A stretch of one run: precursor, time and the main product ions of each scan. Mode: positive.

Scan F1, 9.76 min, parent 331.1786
Peak m/z|Rel. Int.
318.0626|21
317.0611|167
316.0571|1000
313.1753|22
301.0328|24
299.0495|25
298.0472|98
271.1335|20
270.0528|54
257.1143|40
213.1274|29
199.1126|26
185.0964|25
171.0796|31
159.0792|45
145.0631|40

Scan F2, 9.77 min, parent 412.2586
Peak m/z|Rel. Int.
318.2066|54
317.2619|42
301.2032|61
300.2016|258
299.2001|1000
285.1763|48
281.1909|52
271.2029|65
227.1620|54
225.1333|47
215.1349|76
211.1112|49
203.9232|42
201.1164|76
176.1039|65
175.1112|415
173.1074|166
127.1111|58

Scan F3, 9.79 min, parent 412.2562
Peak m/z|Rel. Int.
333.1696|42
317.2155|96
300.2065|190
299.3183|62
299.2012|1000
281.1937|38
272.2043|38
271.2046|98
269.1890|47
231.1324|40
218.1367|44
215.1392|44
213.1244|56
197.0942|35
176.1167|43
175.1131|443
173.0955|251
165.0544|40
161.0914|52
147.1400|38
146.0281|40
127.1282|40

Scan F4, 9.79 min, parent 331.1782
Peak m/z|Rel. Int.
317.0597|179
316.0573|1000
299.0536|34
298.0479|128
271.1323|72
270.0485|78
257.1158|82
255.1378|46
239.1053|34
229.1216|33
215.0674|47
213.1282|81
201.1294|40
199.1095|63
187.0708|48
185.0993|30
173.0914|30
171.0807|50
168.0041|30
159.0792|98
157.0616|36
145.0666|42

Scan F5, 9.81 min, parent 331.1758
Peak m/z|Rel. Int.
318.0607|37
317.0614|163
316.0569|1000
298.0461|239
271.1346|75
270.0525|97
269.1907|35
257.1173|96
255.1384|47
243.0992|43
239.1035|80
229.0835|38
215.0658|48
213.1271|75
203.0719|48
201.1234|44
199.1128|57
185.0939|39
171.0785|60
168.0024|40
159.0794|97
69.0687|49

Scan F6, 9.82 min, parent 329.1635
Peak m/z|Rel. Int.
317.0580|77
316.0578|1000
298.0457|220
271.1293|83
270.0507|61
269.1848|35
257.1213|54
239.1113|44
227.1057|35
225.1258|36
215.0647|68
213.1260|116
212.1197|41
211.1128|38
203.0643|81
201.0540|60
199.1083|62
185.0932|76
171.0773|73
159.0800|69
157.0663|35
145.0669|74

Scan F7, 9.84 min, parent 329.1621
Peak m/z|Rel. Int.
317.0611|82
316.0560|1000
298.0483|244
295.1724|48
271.1307|117
270.0554|86
257.1097|77
248.1000|42
243.1047|53
239.1093|55
229.1088|47
227.1428|49
227.1013|52
215.0717|72
213.1240|96
203.0696|51
199.1125|62
189.0510|51
185.0936|65
171.0822|88
159.0817|66
145.0641|74

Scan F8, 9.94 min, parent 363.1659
Peak m/z|Rel. Int.
311.2417|90
260.0959|99
258.1314|159
249.1112|183
248.1021|1000
247.0903|314
245.1189|156
243.0983|139
239.1020|155
231.0993|143
230.0897|436
229.0848|290
227.1103|147
218.0959|111
217.1067|153
217.0747|107
211.1155|84
211.0726|83
197.0931|91
185.0966|91
183.0802|82
67.0543|112

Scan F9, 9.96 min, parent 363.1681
Peak m/z|Rel. Int.
345.1584|105
287.1273|88
273.1256|104
258.1233|124
249.1147|160
248.1044|1000
247.1249|161
247.0959|198
245.1117|141
243.1004|104
231.1008|204
230.0905|487
229.0917|150
227.1121|180
225.0844|88
218.0960|105
217.0852|141
215.0704|130
213.0852|92
211.1082|113
203.0644|178
177.0579|98

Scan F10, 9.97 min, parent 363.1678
Peak m/z|Rel. Int.
274.1139|60
261.1109|112
258.1208|122
257.1172|63
249.1066|109
248.1049|1000
247.1309|92
247.0926|84
246.1192|79
244.0948|71
243.0997|131
242.0928|71
231.0941|110
230.0916|358
229.0860|219
228.1097|72
227.1067|141
218.0919|95
215.0723|70
212.1125|68
211.0695|86
207.0659|69

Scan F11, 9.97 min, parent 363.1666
Peak m/z|Rel. Int.
329.1667|134
276.1229|89
270.1221|82
258.1200|73
249.1036|124
248.1047|1000
247.0963|290
245.1153|177
243.1014|151
242.0951|137
231.1036|80
230.0920|418
229.0901|204
227.1011|106
218.0964|77
217.0837|156
215.0696|72
203.0683|103
202.0976|88
191.0718|86
173.0980|82
161.0566|98

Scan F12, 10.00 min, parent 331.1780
Peak m/z|Rel. Int.
316.0583|792
313.1772|359
298.0518|309
271.1337|495
269.1862|245
257.1123|561
255.1355|445
229.1150|352
227.1412|253
217.0845|287
215.1425|237
215.0697|218
213.1259|603
201.1232|678
199.1081|368
187.1098|277
187.0759|245
185.0937|247
171.0780|475
159.0802|1000
145.0655|571
131.0820|239

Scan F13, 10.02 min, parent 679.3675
Peak m/z|Rel. Int.
677.3648|189
627.3972|148
349.3270|150
349.2096|331
347.2123|167
332.1915|170
331.1852|1000
331.0733|426
329.1571|173
316.1957|164
315.2095|304
313.1808|415
297.2010|170
295.1670|214
281.2216|173
279.1804|214
275.1392|164
257.1112|281
245.1206|178

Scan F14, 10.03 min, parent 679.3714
Peak m/z|Rel. Int.
679.3760|1000
677.4504|42
677.3643|133
350.2745|51
349.1962|128
347.1749|52
339.2256|46
332.1989|73
331.1906|264
331.0949|38
329.1705|56
315.1877|76
314.2237|43
314.1854|43
313.1699|124
291.2094|37
291.1101|50
275.1263|58
257.1278|73
255.1366|53
203.0654|72

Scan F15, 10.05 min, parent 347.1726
Peak m/z|Rel. Int.
331.1934|401
329.1731|302
313.1837|410
311.1624|229
293.1497|295
283.1323|457
271.1341|538
269.1804|385
267.1715|1000
257.1145|424
255.1353|597
253.1228|567
243.0994|283
227.1102|309
225.1243|301
223.1087|236
213.1283|389
211.1079|299
199.1103|290
187.0720|363
159.0779|282
145.0598|210

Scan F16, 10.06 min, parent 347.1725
Peak m/z|Rel. Int.
331.1918|213
329.1726|329
313.1786|206
311.1613|260
293.1506|234
283.1362|314
271.1296|264
269.1845|230
267.1726|1000
265.1541|211
255.1204|209
253.1203|471
251.1414|205
241.1246|190
239.1071|231
227.1040|364
225.1247|380
213.1263|219
211.1083|387
199.1122|171
171.0773|196
159.0806|264

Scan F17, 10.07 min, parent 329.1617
Peak m/z|Rel. Int.
316.0557|397
283.1573|333
268.1055|428
267.1699|957
255.1408|360
253.1188|901
239.1058|413
227.1051|891
225.1248|1000
223.1114|606
213.1255|577
213.0877|351
212.1168|363
211.1106|917
209.0940|330
199.1094|606
197.0959|622
187.0741|339
185.0956|536
171.0809|523
159.0799|393
145.0628|412

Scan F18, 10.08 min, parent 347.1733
Peak m/z|Rel. Int.
329.1696|333
311.1602|292
293.1543|340
283.1371|428
269.1198|221
268.1731|271
267.1732|1000
265.1619|228
255.1026|340
253.1221|583
251.1395|290
241.0862|188
239.1389|254
239.1051|371
229.0838|191
227.1086|245
225.1229|355
211.1110|435
209.0932|286
199.1115|314
197.0959|208
187.0772|183

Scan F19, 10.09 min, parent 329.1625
Peak m/z|Rel. Int.
316.0567|427
268.1112|326
267.1712|868
255.1018|366
253.1205|596
251.1404|369
239.1398|358
239.0999|361
227.1038|567
225.1244|1000
223.1135|619
213.1288|464
213.0836|382
212.1172|306
211.1121|672
209.0961|452
199.1083|525
197.0952|462
185.0932|515
171.0770|348
159.0791|332
145.0612|312

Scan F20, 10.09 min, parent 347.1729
Peak m/z|Rel. Int.
329.1735|299
311.1637|332
293.1505|301
283.1336|290
269.1205|180
268.1750|175
267.1709|1000
265.1580|188
257.1156|172
255.0966|295
253.1203|496
251.1384|292
241.1175|229
239.1062|363
237.0902|216
227.1049|335
225.1266|375
225.0905|259
223.1130|237
213.1210|249
211.1110|405
197.0927|181

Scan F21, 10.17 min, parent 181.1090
Peak m/z|Rel. Int.
163.1147|182
145.1016|283
139.0737|123
137.1299|79
135.1168|440
121.1003|359
121.0638|200
119.0832|151
111.0418|105
108.0893|91
107.0842|1000
105.0663|313
95.0843|349
94.0736|92
93.0706|691
91.0524|229
81.0700|175
79.0548|355
77.0423|174
69.0675|89
69.0311|80
67.0541|188

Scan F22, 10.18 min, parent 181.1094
Peak m/z|Rel. Int.
163.1114|402
145.0999|260
136.1188|131
135.1140|745
130.0798|108
121.1010|389
121.0641|257
119.0842|182
108.0894|130
107.0852|853
107.0458|102
105.0701|323
97.0655|122
95.0859|447
93.0703|1000
91.0533|358
81.0685|411
79.0529|580
77.0379|104
69.0676|166
69.0325|176
67.0508|143

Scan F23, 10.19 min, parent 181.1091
Peak m/z|Rel. Int.
163.1146|248
145.1023|169
139.0737|117
135.1178|418
135.0816|84
121.1005|418
121.0649|169
119.0873|168
109.0984|77
108.0878|121
107.0847|1000
105.0688|383
103.0549|115
97.0618|86
95.0859|213
93.0698|834
91.0534|386
81.0709|200
79.0532|355
77.0402|104
69.0691|84
67.0552|92

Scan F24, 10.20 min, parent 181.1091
Peak m/z|Rel. Int.
163.1102|420
145.0988|193
139.0726|218
135.1176|522
130.0776|79
122.1034|88
121.0997|624
121.0672|277
120.0913|97
119.0837|163
107.0851|1000
105.0690|416
97.0636|203
95.0848|523
93.0694|969
92.0523|98
91.0529|494
81.0707|208
79.0540|474
77.0377|82
69.0695|82
67.0549|82

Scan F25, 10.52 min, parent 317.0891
Peak m/z|Rel. Int.
257.1142|40
255.1675|59
225.1216|39
215.1418|52
211.1019|43
198.0482|187
197.0446|1000
187.0743|45
186.0933|70
185.0958|45
182.0228|104
177.1018|55
173.0983|62
164.0110|53
163.0401|54
162.1200|40
159.0904|98
147.0626|60
145.0606|88
143.0828|46
136.0142|97
69.0670|40

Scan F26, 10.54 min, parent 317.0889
Peak m/z|Rel. Int.
198.0461|103
197.0432|1000
182.0211|137
164.0123|42
147.0425|58

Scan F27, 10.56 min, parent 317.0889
Peak m/z|Rel. Int.
198.0473|113
197.0439|1000
182.0202|160
164.0105|38
147.0427|74
136.0150|32

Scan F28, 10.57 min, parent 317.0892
Peak m/z|Rel. Int.
198.0478|103
197.0435|1000
182.0190|151
164.0094|37
147.0439|86

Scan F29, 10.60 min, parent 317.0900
Peak m/z|Rel. Int.
198.0480|101
197.0439|1000
182.0200|140
147.0423|69

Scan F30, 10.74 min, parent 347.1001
Peak m/z|Rel. Int.
295.1593|25
275.0602|24
271.1282|51
267.1747|36
244.1404|33
227.1466|32
198.0459|102
197.0437|1000
186.1014|28
183.0255|23
182.0164|65
177.0513|167
175.0783|27
150.0626|25
146.0507|22
145.0280|77
97.0609|31

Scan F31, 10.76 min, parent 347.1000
Peak m/z|Rel. Int.
199.0437|22
198.0470|132
197.0441|1000
182.0181|82
177.0547|156
145.0290|58
136.0116|45

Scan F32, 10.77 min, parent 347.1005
Peak m/z|Rel. Int.
198.0477|101
197.0436|1000
187.0708|23
183.0290|22
182.0231|61
178.0530|22
177.0541|172
150.0695|22
145.0252|67

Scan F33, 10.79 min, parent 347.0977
Peak m/z|Rel. Int.
283.1678|24
198.0466|79
197.0440|1000
187.0749|23
183.0188|27
182.0202|92
177.0529|166
164.0085|25
159.0793|22
145.0291|37
136.0193|28
117.0703|21

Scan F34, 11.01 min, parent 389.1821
Peak m/z|Rel. Int.
331.1902|121
330.1765|273
329.3195|58
329.1745|1000
312.1625|81
311.1627|261
283.1707|68
273.1036|82
255.1099|65
242.0941|122
230.0900|180
229.0858|815
228.0754|80
227.0670|72
213.1065|101
203.0657|260
202.0935|146
201.0894|467
199.0724|129
158.0574|63
107.0841|54
67.0536|69

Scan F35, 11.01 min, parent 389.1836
Peak m/z|Rel. Int.
330.1733|288
329.1745|1000
312.1657|116
311.1635|228
283.1619|162
241.1235|85
241.0776|101
231.0915|90
230.0898|232
229.0857|839
227.0714|77
218.0853|69
215.0600|73
211.1067|68
203.0691|188
202.0965|78
201.0915|333
199.0741|131
187.0732|79
107.0847|82
95.0935|68
79.0550|86

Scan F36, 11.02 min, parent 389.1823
Peak m/z|Rel. Int.
330.1837|238
329.3040|71
329.1714|1000
312.1636|147
311.1663|285
283.1687|75
274.1830|57
271.1309|69
255.0936|88
231.0921|102
230.0895|356
229.0853|890
227.0988|83
204.0751|81
203.0662|173
201.0886|457
199.0777|78
177.0605|79
175.0741|81
107.0886|63
95.0880|75
83.0812|63

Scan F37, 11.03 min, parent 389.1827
Peak m/z|Rel. Int.
331.1820|70
330.1808|215
329.1726|1000
313.1779|75
312.1696|94
311.1665|210
269.1129|77
255.1244|82
249.0778|58
241.0890|60
231.0962|65
230.0947|429
229.0836|847
227.0713|112
205.0847|61
203.0664|181
202.0940|60
201.0878|332
199.0750|87
109.1035|76
107.0861|81
67.0587|86

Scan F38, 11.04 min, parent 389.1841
Peak m/z|Rel. Int.
330.1713|71
329.1741|1000
312.1682|106
311.1600|256
283.1665|95
271.1335|113
269.1161|172
268.1026|108
265.1520|118
255.0956|91
241.0855|72
230.0915|319
229.0864|581
227.0678|124
211.1068|59
205.0815|60
203.1818|72
203.0680|225
201.0946|244
199.0771|130
177.0542|102
107.0834|61

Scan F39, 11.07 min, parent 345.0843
Peak m/z|Rel. Int.
331.0735|171
330.0721|1000
313.0676|199
312.0598|663
297.0564|70
284.0658|375
225.1352|82
214.1316|87
189.0525|87
185.0911|136
171.0778|70
167.0358|88

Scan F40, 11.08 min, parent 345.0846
Peak m/z|Rel. Int.
332.0685|31
331.0750|197
330.0716|919
329.0800|55
315.0455|35
314.0642|38
313.0621|203
312.0628|1000
301.0701|44
290.1414|25
285.0694|74
284.0670|457
211.1204|25
197.0997|23
197.0396|26
149.0638|29
148.0782|36

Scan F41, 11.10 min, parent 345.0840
Peak m/z|Rel. Int.
332.0843|30
331.0758|169
330.2083|33
330.0724|975
329.0826|26
315.0530|41
314.0668|26
313.0651|182
312.0610|1000
301.0685|40
285.0693|65
284.0662|384
256.0720|30
151.0372|21
148.0505|37

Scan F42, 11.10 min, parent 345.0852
Peak m/z|Rel. Int.
332.0786|30
331.0750|185
330.0716|917
329.0741|37
315.0428|25
314.0678|27
313.0654|138
312.0625|1000
285.0716|74
284.0684|361

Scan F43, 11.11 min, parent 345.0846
Peak m/z|Rel. Int.
332.0804|21
331.0732|189
330.0723|1000
329.0635|34
315.0478|35
313.0674|179
312.0617|960
285.0685|83
284.0678|385
148.0499|21

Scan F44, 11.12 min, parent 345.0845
Peak m/z|Rel. Int.
332.0793|21
331.0766|174
330.0720|1000
329.0617|27
315.0497|39
314.0629|21
313.0630|141
312.0622|886
285.0694|50
284.0669|359
148.0477|24

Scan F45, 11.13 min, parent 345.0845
Peak m/z|Rel. Int.
332.0743|27
331.0762|173
330.0713|1000
329.0712|27
315.0486|37
313.0665|170
312.0619|936
285.0703|63
284.0660|394

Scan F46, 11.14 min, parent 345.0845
Peak m/z|Rel. Int.
331.0744|177
330.0717|995
329.0669|27
315.0452|30
314.0648|25
313.0654|170
312.0616|1000
285.0700|55
284.0670|406

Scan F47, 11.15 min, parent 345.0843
Peak m/z|Rel. Int.
332.0746|37
331.0746|188
330.0720|1000
329.0635|25
315.0483|44
313.0658|167
312.0614|977
301.0694|22
285.0711|57
284.0662|388

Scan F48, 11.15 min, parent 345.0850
Peak m/z|Rel. Int.
332.0831|28
331.0777|158
330.0730|964
329.0663|37
315.0561|27
314.0699|28
313.0657|185
312.0625|1000
285.0680|72
284.0670|385

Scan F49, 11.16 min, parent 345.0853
Peak m/z|Rel. Int.
332.0794|33
331.0757|171
330.0719|945
329.0630|39
315.0487|33
313.0665|177
312.0621|1000
285.0717|62
284.0678|353

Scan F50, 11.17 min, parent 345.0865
Peak m/z|Rel. Int.
332.0787|22
331.0754|188
330.0731|995
329.0664|24
315.0468|31
314.0697|29
313.0655|185
312.0625|1000
301.0680|21
285.0727|72
284.0680|351

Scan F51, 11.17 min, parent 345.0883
Peak m/z|Rel. Int.
332.0763|27
331.0757|197
330.0727|1000
329.0665|39
315.0516|34
314.0669|23
313.0667|191
312.0626|988
301.0675|25
300.0609|29
285.0686|65
284.0685|399

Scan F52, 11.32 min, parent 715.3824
Peak m/z|Rel. Int.
662.4250|45
350.2075|100
349.1990|494
332.1950|128
331.1900|1000
313.1832|122

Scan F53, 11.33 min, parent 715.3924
Peak m/z|Rel. Int.
647.4012|42
350.2583|64
350.2079|138
349.1995|560
332.1872|244
331.1884|1000
313.1795|184
257.1122|47
109.0935|48

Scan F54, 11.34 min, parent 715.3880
Peak m/z|Rel. Int.
350.2015|125
349.1978|465
333.1939|61
332.2330|170
332.1936|184
331.1918|1000
313.1830|67
275.1415|46

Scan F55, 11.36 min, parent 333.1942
Peak m/z|Rel. Int.
316.1969|97
315.1966|348
297.1831|257
288.1998|75
287.1986|161
270.1915|150
269.1880|653
257.1847|84
241.1884|82
228.1441|189
227.1431|1000
215.1485|118
213.1269|243
199.1101|126
185.0970|78
175.0791|74
173.0931|82
171.0896|72
159.0798|196
131.0845|92
109.1025|73
95.0845|80

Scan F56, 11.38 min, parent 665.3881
Peak m/z|Rel. Int.
629.3778|84
611.3809|54
573.3053|66
334.2075|226
333.3548|48
333.2048|1000
315.2527|53
281.2903|61
275.1315|117

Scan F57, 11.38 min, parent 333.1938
Peak m/z|Rel. Int.
316.2014|88
315.1952|469
298.1897|81
297.1844|419
288.2013|100
287.2003|167
279.1710|65
270.1962|159
269.1897|851
257.1880|226
241.1970|122
231.1308|70
228.1453|178
227.1431|1000
213.1245|260
199.1118|173
187.1081|72
185.0956|142
173.0934|67
171.0779|119
159.0795|268
131.0838|154

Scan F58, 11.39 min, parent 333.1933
Peak m/z|Rel. Int.
316.1990|92
315.1930|525
298.1853|92
297.1824|350
287.1963|248
270.1924|260
269.1886|800
257.1884|257
251.1734|70
241.1902|167
228.1425|247
227.1425|1000
214.1286|68
213.1262|340
199.1424|79
199.1138|100
187.1125|83
185.1264|73
185.0954|86
171.0788|83
159.0793|249
157.0616|72

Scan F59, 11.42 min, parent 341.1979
Peak m/z|Rel. Int.
299.2040|51
282.1909|343
281.3124|39
281.1888|1000
240.1372|37
239.1373|140
238.1298|111
225.1164|75
211.1098|38
183.0875|34

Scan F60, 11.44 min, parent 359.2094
Peak m/z|Rel. Int.
299.2014|92
282.1961|217
281.1900|978
269.1874|135
243.1333|109
239.1409|204
238.1328|49
227.1485|60
226.1280|233
225.1264|1000
214.1312|125
213.1261|623
211.1084|99
199.1108|111
197.0981|60
189.0915|84
187.1102|73
185.0940|70
171.0806|180
157.0664|54
109.0984|78
69.0700|42

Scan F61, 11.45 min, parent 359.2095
Peak m/z|Rel. Int.
299.1957|116
282.1945|222
281.1900|978
269.1909|158
243.1357|59
239.1439|170
227.1413|63
226.1302|136
225.1265|1000
214.1302|108
213.1272|634
211.1134|74
199.1101|117
197.0994|57
189.0883|43
187.1120|81
185.0939|43
171.0777|146
159.0802|51
109.1005|44
83.0854|47
69.0690|43

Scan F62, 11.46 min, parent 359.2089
Peak m/z|Rel. Int.
299.1977|81
282.1915|191
281.1877|1000
269.1902|99
243.1351|70
239.1434|189
227.1405|61
226.1317|142
225.1268|889
214.1289|109
213.1266|630
211.1125|97
199.1133|117
197.0960|63
189.0879|66
187.1085|63
185.0962|54
171.0797|169
159.0776|56
157.0630|49
109.1010|52
69.0702|82

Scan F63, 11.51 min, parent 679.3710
Peak m/z|Rel. Int.
625.4301|81
625.3616|112
622.4011|98
621.3790|138
578.2259|56
565.3401|137
355.1902|70
349.1995|149
341.2074|101
332.1980|158
331.1870|1000
329.1725|60
314.1778|66
313.1785|375
295.2146|112
295.1695|55
281.1891|101
276.2130|60
276.1268|144
275.1280|502
257.1127|55
171.0330|77

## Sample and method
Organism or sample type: Eremophila scoparia
Mass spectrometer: micrOTOF-Q II
Setting: eremean
Material: leaf extract
Phylogenetic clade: h14
Title: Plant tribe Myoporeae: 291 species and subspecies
